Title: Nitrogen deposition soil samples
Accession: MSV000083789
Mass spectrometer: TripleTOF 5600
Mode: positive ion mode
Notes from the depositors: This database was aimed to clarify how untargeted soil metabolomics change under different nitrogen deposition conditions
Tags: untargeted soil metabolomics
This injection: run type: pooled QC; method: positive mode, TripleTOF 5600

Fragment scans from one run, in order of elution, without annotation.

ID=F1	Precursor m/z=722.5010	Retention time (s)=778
Product m/z,Intensity
87.0429,11
117.0695,4
133.0859,22
381.3822,68
495.2689,69
551.3184,18
607.3812,100
645.6389,59
663.4400,10
663.6420,50
669.5898,50
705.4869,92
705.6107,82

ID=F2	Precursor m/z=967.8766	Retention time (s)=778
Product m/z,Intensity
384.3288,22
386.3379,3
401.3528,27
665.5975,100
667.6139,17
683.5853,3
683.6122,7
949.8731,18
967.8791,90

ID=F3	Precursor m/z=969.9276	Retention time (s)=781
Product m/z,Intensity
384.3264,16
385.3289,23
386.3333,9
387.3420,2
401.3505,20
402.3556,22
403.3576,11
665.5906,19
666.5967,78
667.6006,100
668.6128,7
669.6175,7
683.6003,2
684.6069,9
685.5901,3
685.6186,9
951.8749,33
952.8778,3

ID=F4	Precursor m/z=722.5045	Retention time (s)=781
Product m/z,Intensity
60.0844,1
71.0861,1
89.0619,3
102.1265,1
133.0858,8
149.0938,2
165.0884,5
247.2107,4
291.2273,10
381.3821,11
495.2588,4
528.3358,4
551.3232,7
607.3961,13
637.4218,5
645.6050,3
645.6462,11
663.4301,12
663.4583,10
663.6358,20
669.6072,28
705.4485,2
705.4883,12
705.6511,2
722.5037,100

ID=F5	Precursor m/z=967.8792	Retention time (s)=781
Product m/z,Intensity
384.3261,23
401.3526,27
665.5949,99
667.6110,8
683.6055,12
949.8593,18
967.8774,100

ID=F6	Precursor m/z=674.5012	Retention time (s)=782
Product m/z,Intensity
105.0688,3
355.2952,6
358.3129,28
375.3392,14
384.3172,5
384.3321,17
401.3471,17
638.5524,2
639.5767,100
657.5475,2
657.5855,16
674.4919,10

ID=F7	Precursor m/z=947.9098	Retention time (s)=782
Product m/z,Intensity
100.1153,1
358.3248,1
364.3553,5
381.3784,4
381.3971,2
645.6228,46
647.6467,11
647.6717,3
663.6390,12
663.6698,2
929.8806,9
929.9218,8
947.9030,100

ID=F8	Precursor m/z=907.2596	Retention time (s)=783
Product m/z,Intensity
147.0642,1
207.0305,11
281.0396,6
281.0604,3
341.0101,17
342.0262,6
355.0731,22
356.0751,19
386.3284,17
386.3472,7
414.3732,14
429.0886,32
430.0858,26
907.2672,100

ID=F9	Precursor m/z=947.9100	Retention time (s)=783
Product m/z,Intensity
364.3537,2
381.3816,8
645.6270,66
647.6279,1
647.6578,3
663.6298,9
663.6641,2
929.8914,11
947.9062,100

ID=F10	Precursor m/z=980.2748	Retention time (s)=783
Product m/z,Intensity
73.0490,1
147.0677,3
207.0351,2
221.0845,9
267.0010,3
281.0519,21
295.1038,4
326.9597,1
341.0206,10
355.0692,19
369.1259,3
381.3757,1
400.9814,1
415.0439,3
429.0852,27
503.1064,21
645.6277,10
647.6377,1
651.1505,1
663.6280,1
725.1324,1
929.8759,1
947.9600,2
963.2285,2
963.2526,1
963.2921,1
963.8994,1
980.2836,100

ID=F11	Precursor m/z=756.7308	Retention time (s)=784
Product m/z,Intensity
105.0678,9
195.0330,3
386.3102,14
386.3367,92
386.3528,18
403.3662,42
403.3903,14
414.3452,7
414.3766,63
647.6409,6
657.5961,6
697.6196,9
697.6488,100
756.7233,66

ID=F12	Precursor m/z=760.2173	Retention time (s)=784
Product m/z,Intensity
281.0528,5
282.0549,2
355.2982,5
384.3267,30
401.3550,32
663.5322,2
665.5928,100
683.6134,25
701.6222,58
760.2189,9

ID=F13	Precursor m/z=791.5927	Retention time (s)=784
Product m/z,Intensity
131.0867,2
355.3001,3
384.3336,46
401.3479,43
665.5908,49
665.6226,28
666.6205,28
702.6428,14
723.5971,100

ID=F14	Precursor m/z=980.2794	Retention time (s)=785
Product m/z,Intensity
73.0457,1
147.0683,2
207.0323,4
221.0835,15
267.0013,2
281.0502,24
295.0995,3
341.0180,13
355.0695,28
415.0385,7
429.0860,33
501.5140,1
503.0804,1
503.1085,18
723.6117,2
963.2722,3
980.2776,100

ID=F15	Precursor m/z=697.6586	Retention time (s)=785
Product m/z,Intensity
105.0702,12
381.3773,18
386.3451,58
403.3575,31
414.3676,100
431.3891,17
431.4088,6
619.6255,3
620.6245,3
643.5886,10
661.6102,38
679.6191,7
697.6519,75

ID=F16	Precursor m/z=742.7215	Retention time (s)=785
Product m/z,Intensity
74.0977,8
80.0550,5
105.0728,9
381.3828,4
383.3901,10
384.3106,4
384.3261,23
386.3434,71
401.3420,17
403.3333,2
403.3627,28
414.3705,48
431.3880,13
431.4143,14
647.6367,42
647.6708,4
665.6062,29
665.6516,14
683.5961,8
683.6233,17
683.6486,6
697.6522,100
697.6976,8

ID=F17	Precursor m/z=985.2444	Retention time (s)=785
Product m/z,Intensity
223.0772,8
281.0472,15
282.0595,13
341.0233,9
343.0316,10
355.0629,10
356.0610,19
384.3214,33
385.3279,10
401.3582,62
402.3483,26
429.0826,18
430.0920,26
431.0820,19
433.0924,12
505.1119,28
506.1161,14
665.5950,67
665.6225,36
666.5977,100
666.6241,16
667.5812,11
667.6088,24
683.5980,25
683.6312,8
684.6061,24
685.6084,20
949.9084,46
950.8694,14
966.8975,7
967.8229,15
967.8703,81
967.9440,10
968.8507,24
968.8965,45
968.9474,10

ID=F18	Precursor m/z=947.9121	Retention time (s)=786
Product m/z,Intensity
364.3561,3
381.3839,11
645.6270,78
647.6417,5
663.6381,15
929.8967,13
947.9090,100

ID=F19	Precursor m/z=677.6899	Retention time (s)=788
Product m/z,Intensity
100.1128,7
195.0329,2
201.1105,2
204.1202,1
221.1361,1
291.2262,2
353.1350,2
366.3680,11
383.4038,23
383.4275,4
394.4002,4
394.4199,2
395.1642,3
395.1853,2
411.4302,19
661.4526,9
677.6835,100

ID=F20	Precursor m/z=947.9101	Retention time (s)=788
Product m/z,Intensity
364.3522,3
381.3851,11
645.6273,78
647.6463,9
663.6390,16
929.9041,14
947.9120,100

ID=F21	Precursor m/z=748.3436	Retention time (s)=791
Product m/z,Intensity
330.1781,3
356.3010,2
384.3288,10
385.3277,18
386.3342,12
401.3563,6
402.3553,18
403.3643,12
665.6040,4
666.5976,15
667.6034,100
669.6325,4
684.6059,4
685.6093,13
702.6234,10
703.6237,50
731.5283,2
748.3489,5

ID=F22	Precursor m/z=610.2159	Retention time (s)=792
Product m/z,Intensity
73.0485,9
147.0657,7
221.0845,21
266.9985,27
281.0508,22
326.9631,4
355.0695,100
371.1032,3
400.9824,13
415.0357,9
489.0626,3
577.1243,2

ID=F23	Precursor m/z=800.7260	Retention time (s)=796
Product m/z,Intensity
100.1147,4
355.2900,2
384.3284,23
401.3513,31
665.6000,100
665.6588,3
683.6102,30
701.6199,52
800.7237,32

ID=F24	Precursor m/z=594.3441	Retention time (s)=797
Product m/z,Intensity
46.0674,5
60.0819,100
80.9450,29
89.0620,15
123.9350,36
214.2551,35
282.2884,41
310.3106,43
311.3103,28

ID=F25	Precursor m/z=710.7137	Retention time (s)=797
Product m/z,Intensity
100.1125,3
364.3500,4
366.3697,8
381.3824,17
383.4008,20
647.6431,100
648.6860,3
651.6266,2
651.6627,3
665.6555,57
666.6741,3
674.6493,7
692.6904,5

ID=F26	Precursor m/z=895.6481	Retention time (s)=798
Product m/z,Intensity
116.9707,2
195.0349,23
384.3276,2
665.5768,12
665.6093,13
683.6063,3
701.6190,6
701.6507,6
724.6083,100
725.5938,3
895.6413,13

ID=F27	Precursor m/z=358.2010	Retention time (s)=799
Product m/z,Intensity
46.0683,100
80.0517,55
80.0591,7
341.1090,29

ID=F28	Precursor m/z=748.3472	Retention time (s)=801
Product m/z,Intensity
356.3012,2
384.3293,8
385.3295,19
386.3294,10
401.3505,8
402.3568,15
403.3579,9
665.5808,2
665.6175,2
666.6043,18
667.5991,100
669.6206,3
684.6126,2
685.6130,17
702.6137,10
703.6210,44
748.3430,5

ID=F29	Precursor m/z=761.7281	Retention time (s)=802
Product m/z,Intensity
355.2966,3
356.3017,4
384.3248,16
385.3294,18
401.3482,14
402.3557,19
665.5914,7
666.5976,100
667.6053,2
684.6064,17
701.6226,6
702.6207,52
703.6262,3
761.7298,2

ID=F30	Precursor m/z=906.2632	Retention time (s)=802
Product m/z,Intensity
73.0484,7
173.0986,6
207.0328,5
221.0747,4
221.0870,26
266.9994,12
281.0428,4
281.0564,31
295.1071,8
341.0264,24
355.0674,50
367.3367,9
385.3264,19
401.3690,10
429.0717,12
429.0929,64
489.0487,8
666.6014,28
723.5777,10
723.6148,16
724.6140,78
889.4269,7
906.2632,100

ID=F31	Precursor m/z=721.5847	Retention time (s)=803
Product m/z,Intensity
117.0763,1
356.2921,1
357.3045,1
358.3029,2
384.3220,2
385.3336,7
386.3387,5
387.3283,3
387.3523,1
401.3575,2
402.3506,3
402.3697,1
403.3537,1
403.3634,3
404.3557,2
455.2300,3
540.2130,1
642.5888,2
663.4667,1
666.6017,4
667.5848,2
667.6291,1
668.6080,35
686.6194,8
704.4770,3
704.6287,26
721.5878,100

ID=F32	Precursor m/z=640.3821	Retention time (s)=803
Product m/z,Intensity
46.0682,13
46.0756,3
81.0728,12
89.0600,6
96.9206,9
97.1007,2
105.0766,9
117.0686,5
121.0654,11
122.1005,12
131.0851,3
147.0845,41
163.0763,11
177.1114,6
181.0874,3
283.2607,32
301.2723,8
353.1310,6
357.0737,8
358.3212,17
359.3058,8
359.3251,13
384.3232,9
385.3359,4
402.3494,13
413.2146,22
497.1909,15
542.4794,72
555.4312,21
595.5998,5
622.5680,6
622.6176,33
640.3734,100

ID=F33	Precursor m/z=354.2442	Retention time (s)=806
Product m/z,Intensity
59.0517,51
60.0845,31
87.0468,100
103.0744,14
118.1209,29

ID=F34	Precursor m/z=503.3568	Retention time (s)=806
Product m/z,Intensity
89.0607,2
122.0946,12
123.0991,1
178.1119,4
486.3486,11
503.3582,100

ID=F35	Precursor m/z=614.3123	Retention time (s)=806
Product m/z,Intensity
80.0509,66
89.0593,20
163.0749,7
341.2931,10
357.0798,100
614.3142,13

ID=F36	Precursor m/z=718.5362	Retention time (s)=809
Product m/z,Intensity
355.3004,5
384.3276,40
401.3539,34
665.5974,100
683.6089,23
701.6202,52

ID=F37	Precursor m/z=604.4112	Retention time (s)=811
Product m/z,Intensity
60.0825,2
87.0450,18
121.0651,8
163.0727,9
177.1271,90
207.1016,54
219.1371,11
261.2227,3
263.1626,100
313.1714,3
425.2182,2
441.3279,2
475.2185,11
475.2390,13
531.2957,18
587.4475,8

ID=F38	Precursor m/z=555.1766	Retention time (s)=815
Product m/z,Intensity
80.0505,100
81.0538,14
107.0507,13
123.0718,9
133.0629,12
134.0717,11
145.0658,13
163.0727,25
195.0344,9
195.0400,10
207.0351,9
208.0907,17
223.0683,13
224.0665,9
253.0829,17
255.1022,15
267.9896,23
268.1105,10
281.0489,16
287.1122,22
293.1188,12
302.1582,11
335.1279,14
343.1326,29
345.1646,12
355.0663,12
356.0683,22
356.0842,15
372.0964,21
418.1671,16
418.1842,88
470.2470,13
478.2210,10
492.2064,14
497.1958,96
555.1800,71

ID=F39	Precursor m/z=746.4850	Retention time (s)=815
Product m/z,Intensity
355.2986,4
384.3249,38
401.3512,33
534.4857,4
665.5958,100
669.6180,3
683.6048,22
701.6150,54

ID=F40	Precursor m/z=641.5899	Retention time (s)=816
Product m/z,Intensity
105.0706,19
116.9686,4
122.0956,4
195.0330,27
312.0102,6
318.2811,6
330.1601,7
330.1678,11
358.3122,80
360.3289,18
375.3321,7
386.3144,12
386.3449,48
386.3741,7
403.3665,23
403.3865,8
497.1825,12
497.2025,3
499.1949,11
499.2833,11
557.2448,100
557.2819,7
563.4556,28
608.3497,9
623.5877,24
641.5945,82
